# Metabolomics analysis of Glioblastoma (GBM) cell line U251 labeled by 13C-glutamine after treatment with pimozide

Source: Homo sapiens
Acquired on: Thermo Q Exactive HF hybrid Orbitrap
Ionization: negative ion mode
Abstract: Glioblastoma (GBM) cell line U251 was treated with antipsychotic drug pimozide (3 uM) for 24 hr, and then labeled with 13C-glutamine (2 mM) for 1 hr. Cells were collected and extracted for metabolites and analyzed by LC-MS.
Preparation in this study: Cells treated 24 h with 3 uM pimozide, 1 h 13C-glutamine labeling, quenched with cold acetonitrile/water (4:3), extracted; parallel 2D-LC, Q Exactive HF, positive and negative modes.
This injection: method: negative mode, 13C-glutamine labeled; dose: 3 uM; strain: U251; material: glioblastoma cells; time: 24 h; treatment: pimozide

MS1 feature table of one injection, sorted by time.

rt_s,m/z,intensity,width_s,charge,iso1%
99,260.021,1.9e5,1,-,-
99,228.010,8.0e5,1,1,11
99,148.980,7.8e5,2,-,-
99,231.999,6.4e5,1,-,-
99,217.119,5.6e5,1,-,-
99,302.031,4.6e5,1,-,-
99,152.035,2.8e5,1,-,-
99,92.034,2.7e5,1,-,-
99,242.028,2.7e5,1,-,-
99,139.051,2.2e5,1,-,-
99,233.996,2.0e5,1,-,-
100,159.023,1.7e6,1,-,-
100,242.078,1.5e6,1,-,-
100,280.105,1.4e6,1,-,-
100,332.109,1.2e6,1,-,-
100,111.020,1.1e6,1,-,-
100,278.054,1.1e6,1,-,-
100,114.030,1.0e6,1,-,-
100,173.057,9.7e5,1,-,-
100,149.046,8.0e5,2,-,-
100,288.083,7.8e5,1,-,-
100,381.043,6.8e5,1,-,-
100,68.050,6.7e5,1,-,-
100,286.054,5.7e5,1,-,-
100,158.020,4.2e5,1,-,-
100,125.001,4.1e5,1,-,-
100,280.051,4.1e5,1,-,-
100,281.054,3.8e5,1,-,-
100,558.064,3.4e5,1,-,-
100,71.014,3.3e5,1,-,-
100,262.044,3.0e5,1,-,-
100,233.078,2.9e5,1,-,-
100,229.082,2.8e5,1,-,-
100,158.046,2.1e5,1,-,-
100,450.030,2.0e5,1,-,-
100,291.451,1.9e5,1,-,-
100,563.952,1.9e5,2,-,-
100,203.067,1.4e6,1,-,-
100,177.041,1.3e6,1,-,-
100,346.055,1.2e6,1,1,24
100,231.098,1.0e6,1,-,-
100,305.018,9.1e5,1,-,-
100,149.028,7.7e5,1,-,-
100,243.062,6.5e5,1,-,-
100,119.035,5.7e5,1,-,-
100,390.114,5.4e5,1,-,-
100,111.009,4.7e5,1,-,-
100,249.054,4.7e5,2,-,-
100,162.041,4.1e5,1,-,-
100,434.052,3.9e5,1,-,-
100,187.042,3.6e5,1,-,-
100,124.991,3.5e5,1,-,-
100,397.092,3.4e5,1,-,-
100,224.023,3.4e5,1,-,-
100,702.085,3.3e5,0,-,-
100,592.042,3.0e5,1,-,-
100,519.082,2.7e5,1,-,-
100,630.113,2.6e5,1,-,-
100,362.051,2.6e5,1,-,-
100,207.051,2.5e5,1,-,-
100,404.131,2.5e5,1,-,-
100,588.074,1.6e6,1,1,18
100,114.020,1.4e6,1,-,-
100,134.047,1.2e6,2,-,-
100,156.030,8.5e5,1,-,-
100,176.056,7.9e5,1,-,-
100,576.029,5.1e5,2,-,-
100,221.030,4.6e5,1,-,-
100,132.030,4.5e5,1,-,-
100,92.034,3.7e5,1,-,-
100,203.019,2.8e5,1,-,-
100,166.051,2.5e5,1,-,-
100,329.022,2.5e5,1,-,-
100,369.098,2.4e5,1,-,-
100,604.069,1.6e6,1,1,21
100,698.078,1.2e6,2,1,29
100,88.040,1.1e6,1,-,-
100,204.033,5.2e5,1,-,-
100,144.012,5.1e5,1,-,-
100,100.023,4.8e5,1,-,-
100,571.104,4.6e5,1,-,-
100,205.035,4.1e5,1,-,-
100,662.603,3.4e5,1,-,-
100,730.089,3.4e5,2,-,-
100,254.071,9.6e5,2,-,-
100,566.089,7.7e5,1,-,-
100,503.105,4.4e5,1,-,-
100,293.082,3.1e5,2,-,-
100,481.123,2.9e5,1,-,-
100,578.027,1.8e5,2,-,-
100,272.088,1.2e6,3,-,-
100,248.023,5.9e5,1,-,-
100,209.050,5.3e5,1,-,-
101,277.105,6.8e5,3,-,-
101,253.040,6.4e5,2,-,-
101,617.175,2.6e5,1,-,-
101,304.078,1.1e6,4,-,-
101,404.052,1.1e6,3,-,-
101,645.175,7.4e5,3,-,-
101,616.168,3.7e5,1,-,-
